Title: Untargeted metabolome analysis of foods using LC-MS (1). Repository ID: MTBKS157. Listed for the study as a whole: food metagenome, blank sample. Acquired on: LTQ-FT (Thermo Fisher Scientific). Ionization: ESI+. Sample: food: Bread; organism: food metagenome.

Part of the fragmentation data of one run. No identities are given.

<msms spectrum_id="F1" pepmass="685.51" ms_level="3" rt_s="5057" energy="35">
<mass_to_charge>626.3744 502.4894 327.3446</mass_to_charge>
<intensity>100 13 32</intensity>
</msms>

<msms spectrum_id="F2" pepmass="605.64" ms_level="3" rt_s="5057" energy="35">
<mass_to_charge>412.9116 267.2897 249.3465 187.1747</mass_to_charge>
<intensity>79 25 100 31</intensity>
</msms>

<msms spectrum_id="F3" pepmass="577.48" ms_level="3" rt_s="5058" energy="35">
<mass_to_charge>534.0046 503.5251 267.0388 265.4534 247.2357</mass_to_charge>
<intensity>58 100 39 75 59</intensity>
</msms>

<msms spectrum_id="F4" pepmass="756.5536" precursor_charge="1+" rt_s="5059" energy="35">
<mass_to_charge>740.1157 739.4255 727.6104 699.6994 698.6680 627.0590 615.5820 585.3842 550.6106 518.4703 500.3511 479.3911 476.4868 457.8258</mass_to_charge>
<intensity>14 100 14 86 9 15 68 10 9 41 42 30 10 39</intensity>
</msms>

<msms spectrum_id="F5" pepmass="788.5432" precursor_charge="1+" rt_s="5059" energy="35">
<mass_to_charge>772.6021 605.5613 604.8550 603.5400 443.9974</mass_to_charge>
<intensity>4 100 46 25 5</intensity>
</msms>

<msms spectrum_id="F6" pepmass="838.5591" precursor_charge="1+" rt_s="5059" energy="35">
<mass_to_charge>751.5222 653.5742</mass_to_charge>
<intensity>3 100</intensity>
</msms>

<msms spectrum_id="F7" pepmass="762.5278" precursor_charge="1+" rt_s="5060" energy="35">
<mass_to_charge>744.1763 684.8431 601.1485 577.5656 514.4022 505.9332 461.1123</mass_to_charge>
<intensity>4 3 4 100 4 3 3</intensity>
</msms>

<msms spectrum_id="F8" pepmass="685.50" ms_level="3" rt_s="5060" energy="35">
<mass_to_charge>626.4207 516.3698 502.5010 264.2195</mass_to_charge>
<intensity>100 3 48 5</intensity>
</msms>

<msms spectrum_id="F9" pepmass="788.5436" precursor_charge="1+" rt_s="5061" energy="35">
<mass_to_charge>603.5037</mass_to_charge>
<intensity>100</intensity>
</msms>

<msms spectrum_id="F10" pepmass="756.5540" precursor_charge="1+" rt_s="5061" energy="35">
<mass_to_charge>739.3619 725.9492 699.0458 668.5016 665.1187 624.3671 572.9766 565.4308 521.1088 502.5578 501.4783 497.2955 478.4237 203.7603</mass_to_charge>
<intensity>69 81 30 58 69 30 37 51 23 30 28 100 46 48</intensity>
</msms>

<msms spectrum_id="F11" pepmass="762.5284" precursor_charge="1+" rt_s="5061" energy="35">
<mass_to_charge>746.5200 621.3837 577.6323 520.6398</mass_to_charge>
<intensity>3 4 100 4</intensity>
</msms>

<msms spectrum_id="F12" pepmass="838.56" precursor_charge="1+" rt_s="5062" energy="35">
<mass_to_charge>820.4521 653.4603</mass_to_charge>
<intensity>3 100</intensity>
</msms>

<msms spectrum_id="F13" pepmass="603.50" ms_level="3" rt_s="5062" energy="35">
<mass_to_charge>529.4395 341.4427 339.2608 319.4554 317.4104 309.2013 283.2408 265.3781 263.2461 249.1167 247.3765 245.2459</mass_to_charge>
<intensity>42 66 100 60 35 24 17 55 22 68 53 17</intensity>
</msms>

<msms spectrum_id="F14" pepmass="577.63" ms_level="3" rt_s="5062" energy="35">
<mass_to_charge>321.2296 279.4435 267.4860 265.1449 164.9813 158.7823</mass_to_charge>
<intensity>27 33 16 100 34 18</intensity>
</msms>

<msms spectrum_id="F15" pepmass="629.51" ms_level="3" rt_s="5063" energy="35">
<mass_to_charge>586.1891 423.3742 345.2366 341.5764 327.4792 325.5596 319.2693 293.1326 271.2718 267.1714 237.3162 213.2606 205.2050 177.0298</mass_to_charge>
<intensity>10 8 100 12 8 16 9 16 33 60 13 29 15 24</intensity>
</msms>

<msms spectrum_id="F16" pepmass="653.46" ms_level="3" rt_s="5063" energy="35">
<mass_to_charge>617.4310 579.5903 441.7830 371.2499 341.7496 341.0315 297.4930 285.4513 255.6776 247.2895 225.3849 211.1599 199.1224 186.5369</mass_to_charge>
<intensity>27 11 21 16 25 20 34 73 86 47 16 100 22 23</intensity>
</msms>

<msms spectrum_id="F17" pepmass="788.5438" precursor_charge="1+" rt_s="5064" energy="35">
<mass_to_charge>603.5068</mass_to_charge>
<intensity>100</intensity>
</msms>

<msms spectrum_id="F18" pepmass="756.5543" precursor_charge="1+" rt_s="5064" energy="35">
<mass_to_charge>738.7274 600.3179 573.5791 547.5471 539.8490 501.0557 453.2662 445.4445 364.1429 341.1371 269.1585</mass_to_charge>
<intensity>23 18 13 56 43 100 58 46 13 50 21</intensity>
</msms>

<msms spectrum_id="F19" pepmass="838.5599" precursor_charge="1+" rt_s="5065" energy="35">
<mass_to_charge>820.8259 802.2561 751.8267 740.9274 653.4509 650.0117 604.4470 536.4058 476.5260 279.2175</mass_to_charge>
<intensity>5 3 3 8 100 7 6 17 3 3</intensity>
</msms>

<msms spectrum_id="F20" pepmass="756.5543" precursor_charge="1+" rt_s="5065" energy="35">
<mass_to_charge>624.9019 617.9308 603.6177 496.5067</mass_to_charge>
<intensity>100 83 66 60</intensity>
</msms>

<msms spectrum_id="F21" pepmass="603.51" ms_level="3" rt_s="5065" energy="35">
<mass_to_charge>302.3143 267.2241 265.3267 260.9872 198.7189</mass_to_charge>
<intensity>21 22 100 51 28</intensity>
</msms>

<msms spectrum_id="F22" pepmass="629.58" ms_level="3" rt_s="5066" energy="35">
<mass_to_charge>307.2494 213.1385</mass_to_charge>
<intensity>100 83</intensity>
</msms>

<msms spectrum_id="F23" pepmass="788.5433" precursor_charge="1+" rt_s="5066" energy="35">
<mass_to_charge>603.5087</mass_to_charge>
<intensity>100</intensity>
</msms>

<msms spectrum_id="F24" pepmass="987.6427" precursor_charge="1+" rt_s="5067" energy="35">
<mass_to_charge>969.4203 597.3418 508.3863 494.3130 476.4177</mass_to_charge>
<intensity>3 18 13 100 42</intensity>
</msms>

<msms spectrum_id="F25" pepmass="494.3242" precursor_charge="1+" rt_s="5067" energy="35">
<mass_to_charge>479.2932 478.4391 477.4020 476.3972 185.0529 184.0847</mass_to_charge>
<intensity>4 100 45 4 9 16</intensity>
</msms>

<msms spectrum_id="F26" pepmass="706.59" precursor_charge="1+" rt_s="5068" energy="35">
<mass_to_charge>691.0146 688.6462 687.5800 672.0369 657.7697 650.9480 648.7404 601.1746 564.5220 544.1554 530.6547 522.3961 488.3264 404.2573</mass_to_charge>
<intensity>9 16 100 53 14 18 11 11 10 9 14 12 16 8</intensity>
</msms>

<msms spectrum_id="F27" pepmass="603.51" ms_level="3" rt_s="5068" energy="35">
<mass_to_charge>341.4880 323.2229 321.2787 319.6318 283.0700 265.2818 263.4017 247.4449 245.1480 219.0902 215.2398 207.4716 193.3302 189.5094</mass_to_charge>
<intensity>20 49 25 96 40 100 29 22 27 22 16 32 10 48</intensity>
</msms>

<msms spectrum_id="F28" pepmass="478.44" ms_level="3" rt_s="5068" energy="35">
<mass_to_charge>460.2822 419.4851 418.7050 292.0302 220.4336 200.0644 183.0459 182.0355 181.0243 167.9751</mass_to_charge>
<intensity>16 100 38 4 13 5 12 7 69 3</intensity>
</msms>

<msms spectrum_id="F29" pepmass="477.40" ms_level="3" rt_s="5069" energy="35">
<mass_to_charge>419.4163 418.2269 417.1381 277.3424 237.1979 235.1473 199.1330 184.1134 183.0302 182.0664 180.9812 163.2051 154.9724 152.9775</mass_to_charge>
<intensity>81 54 27 18 27 7 6 6 21 51 100 13 15 11</intensity>
</msms>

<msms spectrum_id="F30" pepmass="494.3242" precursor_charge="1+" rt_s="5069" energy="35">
<mass_to_charge>476.3485 183.9871</mass_to_charge>
<intensity>100 17</intensity>
</msms>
